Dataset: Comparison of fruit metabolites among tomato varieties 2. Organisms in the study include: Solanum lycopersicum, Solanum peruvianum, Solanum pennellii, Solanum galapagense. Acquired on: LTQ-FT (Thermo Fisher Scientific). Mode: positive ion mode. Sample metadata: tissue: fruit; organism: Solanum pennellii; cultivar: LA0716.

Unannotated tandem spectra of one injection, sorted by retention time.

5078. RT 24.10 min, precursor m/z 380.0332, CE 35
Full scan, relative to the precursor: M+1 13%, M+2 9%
- strong, > 33 %: 311.911

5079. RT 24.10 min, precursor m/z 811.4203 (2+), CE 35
- weak, ≤ 8 %: 1222.547 / 1221.541 / 1166.516 / 1164.420 / 1065.455 / 995.450 / 802.115 / 793.871 / 793.235 / 727.856 / 723.415 / 667.065
- medium, 8–33 %: 1165.530 / 1066.513 / 788.910 / 788.277 / 736.478 / 722.793 / 681.090 / 666.236
- strong, > 33 %: 737.088 / 680.261

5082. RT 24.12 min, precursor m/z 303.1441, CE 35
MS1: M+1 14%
- weak, ≤ 8 %: 293.843 / 259.191 / 245.203 / 242.832 / 147.103 / 97.114
- medium, 8–33 %: 257.060 / 196.920 / 155.025
- strong, > 33 %: 285.138 / 215.163 / 127.061 / 109.112

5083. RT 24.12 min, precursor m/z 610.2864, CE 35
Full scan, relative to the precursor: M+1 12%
- weak, ≤ 8 %: 593.259 / 592.155 / 577.601 / 436.193 / 435.365 / 434.280 / 368.236 / 365.184 / 237.157 / 236.124 / 196.093 / 192.184
- medium, 8–33 %: 437.215 / 369.193 / 366.309 / 195.169
- strong, > 33 %: 578.322 / 449.213 / 448.193 / 398.200 / 397.242

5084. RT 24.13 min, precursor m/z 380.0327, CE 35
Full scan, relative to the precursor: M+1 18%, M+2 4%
- strong, > 33 %: 311.943

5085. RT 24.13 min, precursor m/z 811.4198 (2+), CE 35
- weak, ≤ 8 %: 1166.543 / 1066.442 / 1065.417 / 995.499 / 802.135 / 728.046 / 723.455 / 671.749 / 666.944 / 308.134
- medium, 8–33 %: 1222.596 / 1165.543 / 1164.553 / 794.112 / 789.047 / 788.362 / 737.454 / 722.722 / 680.900 / 666.220
- strong, > 33 %: 736.765 / 680.234

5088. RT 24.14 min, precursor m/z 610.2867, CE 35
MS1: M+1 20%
- weak, ≤ 8 %: 593.415 / 592.483 / 561.372 / 436.167 / 381.316 / 368.190 / 365.179 / 237.127 / 236.242 / 224.169 / 196.132 / 192.177 / 174.220
- medium, 8–33 %: 437.193 / 369.190 / 366.247 / 194.992
- strong, > 33 %: 578.189 / 449.238 / 448.272 / 398.245 / 397.236

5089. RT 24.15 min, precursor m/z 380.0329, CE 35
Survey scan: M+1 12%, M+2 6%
- strong, > 33 %: 311.978

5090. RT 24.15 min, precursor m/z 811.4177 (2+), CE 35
- weak, ≤ 8 %: 1223.430 / 1166.550 / 1164.485 / 1066.405 / 1065.404 / 995.448 / 994.409 / 802.481 / 794.438 / 723.530 / 666.945
- medium, 8–33 %: 1222.493 / 1165.512 / 793.679 / 788.459 / 737.628 / 728.202 / 722.807 / 680.928 / 666.208
- strong, > 33 %: 736.798 / 680.251

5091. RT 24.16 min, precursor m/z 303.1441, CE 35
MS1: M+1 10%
- weak, ≤ 8 %: 275.250 / 257.201 / 245.111 / 229.061 / 99.103 / 97.100
- medium, 8–33 %: 197.041 / 155.072 / 127.084 / 109.128
- strong, > 33 %: 285.110 / 215.038

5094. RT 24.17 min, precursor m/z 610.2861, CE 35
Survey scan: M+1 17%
- weak, ≤ 8 %: 593.295 / 592.361 / 577.386 / 436.307 / 435.511 / 368.330 / 365.198 / 349.196 / 337.137 / 237.166 / 236.186 / 196.083
- medium, 8–33 %: 578.318 / 437.256 / 369.262 / 366.250 / 195.066
- strong, > 33 %: 449.282 / 448.257 / 398.257 / 397.247

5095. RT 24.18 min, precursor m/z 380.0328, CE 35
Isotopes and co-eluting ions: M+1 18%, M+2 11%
- strong, > 33 %: 311.963

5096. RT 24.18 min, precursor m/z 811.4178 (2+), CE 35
- weak, ≤ 8 %: 1222.523 / 1221.670 / 1166.618 / 1164.476 / 1066.525 / 1065.485 / 995.532 / 802.073 / 794.124 / 793.285 / 737.905 / 728.131 / 671.622 / 666.928 / 308.202
- medium, 8–33 %: 1165.511 / 788.513 / 723.076 / 679.919 / 666.159
- strong, > 33 %: 736.940 / 680.589

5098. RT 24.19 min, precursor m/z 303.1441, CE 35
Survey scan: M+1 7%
- weak, ≤ 8 %: 293.747 / 288.347 / 286.336 / 273.167 / 271.123 / 267.115 / 245.052 / 243.235 / 239.222 / 229.073 / 179.049 / 165.158 / 149.010 / 97.015
- medium, 8–33 %: 259.295 / 257.172 / 197.116 / 154.959 / 127.153 / 109.113
- strong, > 33 %: 285.134 / 215.064

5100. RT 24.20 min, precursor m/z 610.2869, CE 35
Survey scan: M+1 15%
- weak, ≤ 8 %: 593.334 / 592.211 / 577.425 / 436.166 / 435.283 / 368.215 / 365.242 / 349.236 / 237.221 / 236.190 / 196.195 / 175.218 / 174.152
- medium, 8–33 %: 437.110 / 369.282 / 366.198 / 195.183
- strong, > 33 %: 578.312 / 449.198 / 448.224 / 398.222 / 397.167

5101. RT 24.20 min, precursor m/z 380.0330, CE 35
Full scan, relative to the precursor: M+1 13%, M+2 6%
- strong, > 33 %: 311.940

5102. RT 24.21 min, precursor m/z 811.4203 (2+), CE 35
- weak, ≤ 8 %: 1221.405 / 1166.510 / 1164.569 / 1066.506 / 1065.477 / 995.581 / 994.394 / 794.118 / 793.350 / 789.396 / 728.112 / 723.539 / 308.182
- medium, 8–33 %: 1222.552 / 1165.548 / 788.545 / 722.815 / 680.944 / 666.411
- strong, > 33 %: 737.477 / 736.772 / 680.212

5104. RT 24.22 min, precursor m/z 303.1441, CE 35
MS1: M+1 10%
- weak, ≤ 8 %: 293.739 / 266.978 / 261.304 / 257.224 / 247.043 / 236.222 / 229.237 / 201.150 / 131.056 / 97.082
- medium, 8–33 %: 259.154 / 245.117 / 197.031 / 155.071 / 147.167 / 127.119 / 109.009
- strong, > 33 %: 285.133 / 215.149

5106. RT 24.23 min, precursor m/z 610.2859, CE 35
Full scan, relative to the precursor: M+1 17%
- weak, ≤ 8 %: 593.192 / 592.236 / 436.316 / 435.379 / 434.197 / 368.219 / 365.284 / 349.204 / 336.844 / 237.191 / 236.242 / 224.145 / 196.106
- medium, 8–33 %: 437.274 / 369.188 / 366.226 / 195.174
- strong, > 33 %: 578.263 / 449.196 / 448.187 / 398.211 / 397.231

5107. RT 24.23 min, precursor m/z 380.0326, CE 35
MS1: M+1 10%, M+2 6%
- strong, > 33 %: 311.919

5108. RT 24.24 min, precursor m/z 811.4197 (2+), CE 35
- weak, ≤ 8 %: 1222.651 / 1221.584 / 1166.513 / 1066.433 / 1065.424 / 995.488 / 802.091 / 794.038 / 793.226 / 728.591 / 727.771 / 666.842 / 308.195
- medium, 8–33 %: 1165.534 / 1164.658 / 788.531 / 723.009 / 681.094 / 666.167
- strong, > 33 %: 737.490 / 736.747 / 680.187

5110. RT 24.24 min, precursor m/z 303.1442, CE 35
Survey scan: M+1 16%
- weak, ≤ 8 %: 297.254 / 267.184 / 257.053 / 247.035 / 245.283 / 229.229 / 164.971 / 97.136
- medium, 8–33 %: 197.057 / 154.946 / 147.167 / 127.082 / 109.068
- strong, > 33 %: 285.150 / 215.177

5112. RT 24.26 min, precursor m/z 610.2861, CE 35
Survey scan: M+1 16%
- weak, ≤ 8 %: 593.258 / 592.292 / 577.617 / 436.175 / 435.191 / 368.189 / 367.154 / 365.274 / 336.300 / 237.247 / 236.177 / 196.158 / 174.192
- medium, 8–33 %: 578.376 / 437.203 / 369.185 / 366.239 / 195.062
- strong, > 33 %: 449.223 / 448.181 / 398.237 / 397.203

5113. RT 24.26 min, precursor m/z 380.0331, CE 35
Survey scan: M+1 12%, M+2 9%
- strong, > 33 %: 311.926

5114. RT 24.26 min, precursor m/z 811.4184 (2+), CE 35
- weak, ≤ 8 %: 1222.609 / 1221.658 / 1166.544 / 1164.527 / 1066.534 / 1065.431 / 995.458 / 802.031 / 789.087 / 737.961 / 728.462 / 667.014 / 308.137
- medium, 8–33 %: 1165.583 / 793.604 / 788.311 / 736.329 / 722.985 / 680.974 / 666.258
- strong, > 33 %: 736.971 / 680.239

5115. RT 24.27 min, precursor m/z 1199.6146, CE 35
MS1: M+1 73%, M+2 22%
- medium, 8–33 %: 633.527
- strong, > 33 %: 1163.015 / 1153.640 / 1141.627 / 894.321 / 890.972 / 865.537 / 729.382

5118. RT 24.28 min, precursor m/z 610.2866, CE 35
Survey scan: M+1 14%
- weak, ≤ 8 %: 593.251 / 592.235 / 577.385 / 471.199 / 436.190 / 435.112 / 368.215 / 365.357 / 349.285 / 337.233 / 237.209 / 236.157 / 196.129
- medium, 8–33 %: 437.243 / 369.278 / 366.232 / 195.067
- strong, > 33 %: 578.298 / 449.239 / 448.214 / 398.250 / 397.197

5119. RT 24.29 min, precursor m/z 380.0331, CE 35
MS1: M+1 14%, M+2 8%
- strong, > 33 %: 311.916

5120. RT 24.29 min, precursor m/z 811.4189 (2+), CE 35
- weak, ≤ 8 %: 1222.620 / 1166.536 / 1164.505 / 1066.408 / 1065.335 / 995.506 / 802.209 / 793.053 / 728.064 / 723.582 / 671.492 / 666.925 / 308.254
- medium, 8–33 %: 1165.484 / 793.918 / 788.462 / 722.741 / 680.966 / 666.281
- strong, > 33 %: 737.487 / 736.757 / 680.237

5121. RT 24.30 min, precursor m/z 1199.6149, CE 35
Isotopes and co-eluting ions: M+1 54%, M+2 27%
- medium, 8–33 %: 1139.528 / 1105.504 / 1007.123 / 908.084
- strong, > 33 %: 1080.374 / 1025.584 / 1005.637 / 958.578 / 855.268 / 827.529

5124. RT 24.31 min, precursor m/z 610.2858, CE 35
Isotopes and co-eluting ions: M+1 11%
- weak, ≤ 8 %: 593.311 / 592.352 / 561.315 / 471.276 / 436.284 / 405.202 / 368.181 / 365.141 / 237.247 / 196.114 / 174.087
- medium, 8–33 %: 437.171 / 369.369 / 366.257 / 236.110 / 195.121
- strong, > 33 %: 578.303 / 449.222 / 448.163 / 398.230 / 397.180

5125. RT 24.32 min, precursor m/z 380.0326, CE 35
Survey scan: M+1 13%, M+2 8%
- strong, > 33 %: 311.930

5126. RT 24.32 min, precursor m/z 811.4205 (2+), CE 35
- weak, ≤ 8 %: 1221.539 / 1166.453 / 1164.504 / 1066.547 / 1065.380 / 995.468 / 994.563 / 794.434 / 738.002 / 727.925 / 681.404
- medium, 8–33 %: 1222.581 / 1165.489 / 793.536 / 788.974 / 788.365 / 736.419 / 723.006 / 679.780 / 666.215
- strong, > 33 %: 737.027 / 680.474

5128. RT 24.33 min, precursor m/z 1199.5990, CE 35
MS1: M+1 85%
- strong, > 33 %: 1181.818 / 1001.143 / 930.531 / 875.629

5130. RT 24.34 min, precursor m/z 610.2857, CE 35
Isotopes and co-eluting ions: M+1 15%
- weak, ≤ 8 %: 593.319 / 592.261 / 471.238 / 436.192 / 435.399 / 368.264 / 367.238 / 365.217 / 237.207 / 236.084 / 224.109 / 196.156 / 174.223
- medium, 8–33 %: 578.192 / 437.281 / 369.311 / 366.199 / 195.168
- strong, > 33 %: 449.219 / 448.175 / 398.229 / 397.210

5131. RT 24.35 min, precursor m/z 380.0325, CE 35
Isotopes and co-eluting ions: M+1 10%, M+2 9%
- medium, 8–33 %: 311.358
- strong, > 33 %: 311.972

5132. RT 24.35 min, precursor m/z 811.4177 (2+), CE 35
- weak, ≤ 8 %: 1222.489 / 1221.524 / 1166.473 / 1065.404 / 995.417 / 802.024 / 793.279 / 728.395 / 722.463 / 671.373 / 666.982
- medium, 8–33 %: 1165.536 / 1164.464 / 1066.427 / 793.972 / 788.536 / 723.066 / 681.004 / 666.260
- strong, > 33 %: 737.474 / 736.767 / 680.256

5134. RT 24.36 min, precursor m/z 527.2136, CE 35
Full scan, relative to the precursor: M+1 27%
- medium, 8–33 %: 517.588 / 509.579 / 499.342 / 495.189 / 482.838 / 447.033 / 446.075 / 436.858 / 417.860 / 405.451 / 396.179 / 374.190 / 365.136 / 357.086 / 346.655 / 335.262 / 327.269 / 295.225 / 283.153
- strong, > 33 %: 508.896 / 491.317 / 414.201

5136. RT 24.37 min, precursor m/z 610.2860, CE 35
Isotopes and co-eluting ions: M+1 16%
- weak, ≤ 8 %: 593.398 / 592.270 / 577.727 / 471.287 / 436.178 / 435.220 / 381.273 / 368.304 / 365.291 / 337.161 / 237.198 / 236.148 / 196.120
- medium, 8–33 %: 578.333 / 437.211 / 369.288 / 366.230 / 195.171
- strong, > 33 %: 449.276 / 448.208 / 398.308 / 397.280

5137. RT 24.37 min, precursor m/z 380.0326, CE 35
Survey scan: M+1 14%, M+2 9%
- strong, > 33 %: 311.948

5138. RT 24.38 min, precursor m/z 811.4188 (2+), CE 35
- weak, ≤ 8 %: 1223.589 / 1222.464 / 1221.494 / 1166.607 / 1164.458 / 1067.455 / 1066.446 / 1065.400 / 995.347 / 801.825 / 789.568 / 728.500 / 727.860 / 666.998
- medium, 8–33 %: 1165.554 / 793.628 / 788.532 / 737.481 / 722.945 / 666.254
- strong, > 33 %: 736.769 / 680.368

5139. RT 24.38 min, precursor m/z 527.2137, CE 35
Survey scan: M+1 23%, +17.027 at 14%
- medium, 8–33 %: 511.220 / 508.103 / 495.156 / 491.327 / 483.374 / 481.295 / 452.676 / 446.237 / 445.206 / 437.247 / 404.431 / 369.194 / 309.213 / 306.355 / 273.268 / 234.191 / 174.132
- strong, > 33 %: 518.874 / 509.214 / 414.268 / 365.403 / 327.197

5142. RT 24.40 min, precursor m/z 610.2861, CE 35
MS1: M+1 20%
- weak, ≤ 8 %: 593.360 / 592.314 / 435.194 / 414.376 / 405.115 / 368.171 / 365.230 / 337.260 / 237.205 / 236.150 / 196.158 / 174.185
- medium, 8–33 %: 437.180 / 436.274 / 369.186 / 366.332 / 195.069
- strong, > 33 %: 578.223 / 449.194 / 448.212 / 398.274 / 397.297

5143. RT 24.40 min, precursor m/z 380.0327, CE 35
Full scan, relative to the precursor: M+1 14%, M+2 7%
- weak, ≤ 8 %: 310.815
- strong, > 33 %: 311.965

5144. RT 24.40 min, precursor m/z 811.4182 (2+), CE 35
- weak, ≤ 8 %: 1221.517 / 1166.590 / 1065.446 / 802.150 / 794.430 / 793.796 / 793.169 / 728.185 / 723.525 / 666.993 / 308.283
- medium, 8–33 %: 1222.584 / 1165.522 / 1164.498 / 1066.497 / 788.585 / 722.828 / 680.991 / 666.186
- strong, > 33 %: 737.485 / 736.784 / 680.243

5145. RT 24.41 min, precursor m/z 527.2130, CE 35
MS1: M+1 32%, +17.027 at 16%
- medium, 8–33 %: 510.161 / 500.085 / 499.280 / 495.772 / 495.080 / 478.545 / 473.012 / 468.195 / 396.155 / 361.246 / 309.074 / 302.158 / 225.248
- strong, > 33 %: 518.898 / 509.301 / 508.390 / 446.425 / 438.971 / 436.991 / 414.348 / 413.367 / 365.148

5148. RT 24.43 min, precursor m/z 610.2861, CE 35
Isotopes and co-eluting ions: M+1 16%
- weak, ≤ 8 %: 592.398 / 577.675 / 436.154 / 435.332 / 405.102 / 381.198 / 368.393 / 365.282 / 349.344 / 237.202 / 236.081 / 196.164 / 192.121
- medium, 8–33 %: 437.156 / 369.345 / 366.337 / 195.162
- strong, > 33 %: 578.320 / 449.216 / 448.180 / 398.232 / 397.208

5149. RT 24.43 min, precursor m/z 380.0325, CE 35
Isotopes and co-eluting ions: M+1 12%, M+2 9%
- strong, > 33 %: 311.943

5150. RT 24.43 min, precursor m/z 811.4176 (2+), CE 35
- weak, ≤ 8 %: 1221.681 / 1067.408 / 1065.394 / 802.164 / 793.957 / 793.298 / 780.245 / 728.185 / 723.536 / 666.868
- medium, 8–33 %: 1222.572 / 1166.530 / 1165.447 / 1164.482 / 1066.469 / 788.515 / 722.822 / 681.007 / 666.229
- strong, > 33 %: 737.452 / 736.814 / 680.242

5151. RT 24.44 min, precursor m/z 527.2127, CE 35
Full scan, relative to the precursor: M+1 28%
- medium, 8–33 %: 510.502 / 508.497 / 501.806 / 491.209 / 490.083 / 481.396 / 473.312 / 467.132 / 464.289 / 458.036 / 429.091 / 424.378 / 367.254 / 365.223 / 362.206 / 360.653 / 332.780 / 327.293
- strong, > 33 %: 518.834 / 509.258 / 494.948 / 414.272

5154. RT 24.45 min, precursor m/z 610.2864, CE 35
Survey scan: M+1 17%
- weak, ≤ 8 %: 593.303 / 592.145 / 577.628 / 436.202 / 435.419 / 414.317 / 368.256 / 365.236 / 237.226 / 236.226 / 196.167 / 192.174 / 174.143
- medium, 8–33 %: 578.330 / 437.211 / 369.272 / 366.289 / 195.109
- strong, > 33 %: 449.227 / 448.191 / 398.263 / 397.225

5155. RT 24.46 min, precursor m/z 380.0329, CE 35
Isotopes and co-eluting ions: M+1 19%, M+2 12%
- strong, > 33 %: 311.928

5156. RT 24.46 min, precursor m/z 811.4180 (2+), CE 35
- weak, ≤ 8 %: 1222.486 / 1221.554 / 1166.588 / 1065.401 / 995.673 / 994.409 / 802.250 / 793.169 / 728.113 / 723.484 / 308.171
- medium, 8–33 %: 1165.568 / 1164.650 / 1066.458 / 793.995 / 788.494 / 722.805 / 680.863 / 666.362
- strong, > 33 %: 737.463 / 736.735 / 680.193

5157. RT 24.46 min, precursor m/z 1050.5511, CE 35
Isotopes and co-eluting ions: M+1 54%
- weak, ≤ 8 %: 756.518 / 738.466 / 576.533 / 432.350 / 414.415
- medium, 8–33 %: 1032.540 / 900.498 / 888.439 / 594.419
- strong, > 33 %: 918.526

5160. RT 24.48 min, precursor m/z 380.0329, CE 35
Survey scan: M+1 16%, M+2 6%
- strong, > 33 %: 311.913

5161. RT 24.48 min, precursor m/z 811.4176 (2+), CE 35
- weak, ≤ 8 %: 1223.562 / 1222.535 / 1221.624 / 1166.551 / 1067.498 / 1066.423 / 1065.532 / 995.409 / 994.376 / 802.035 / 727.968 / 681.397 / 666.926
- medium, 8–33 %: 1165.560 / 1164.640 / 793.807 / 788.518 / 737.541 / 722.944 / 666.266
- strong, > 33 %: 736.836 / 680.392

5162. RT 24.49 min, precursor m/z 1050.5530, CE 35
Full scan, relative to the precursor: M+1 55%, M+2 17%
- weak, ≤ 8 %: 738.524 / 576.455 / 432.443 / 414.439
- medium, 8–33 %: 1032.476 / 900.469 / 888.455 / 756.545 / 594.407
- strong, > 33 %: 918.430

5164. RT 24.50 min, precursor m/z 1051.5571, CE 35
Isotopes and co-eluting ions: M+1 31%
- weak, ≤ 8 %: 900.635 / 756.472 / 739.452 / 595.475 / 594.475 / 577.450 / 576.386 / 433.459 / 432.308 / 415.393 / 414.429
- medium, 8–33 %: 918.646 / 901.590 / 889.415 / 757.563
- strong, > 33 %: 1033.566 / 919.514

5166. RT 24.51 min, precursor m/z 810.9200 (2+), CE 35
- weak, ≤ 8 %: 1222.489 / 1066.609 / 1065.382 / 995.452 / 994.426 / 801.593 / 794.047 / 727.952 / 680.937 / 666.500 / 665.853 / 308.280
- medium, 8–33 %: 1221.564 / 1165.544 / 1164.479 / 793.188 / 788.560 / 787.805 / 737.407 / 722.618
- strong, > 33 %: 736.548 / 680.073

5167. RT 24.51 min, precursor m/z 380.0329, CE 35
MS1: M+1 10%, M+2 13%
- strong, > 33 %: 311.940
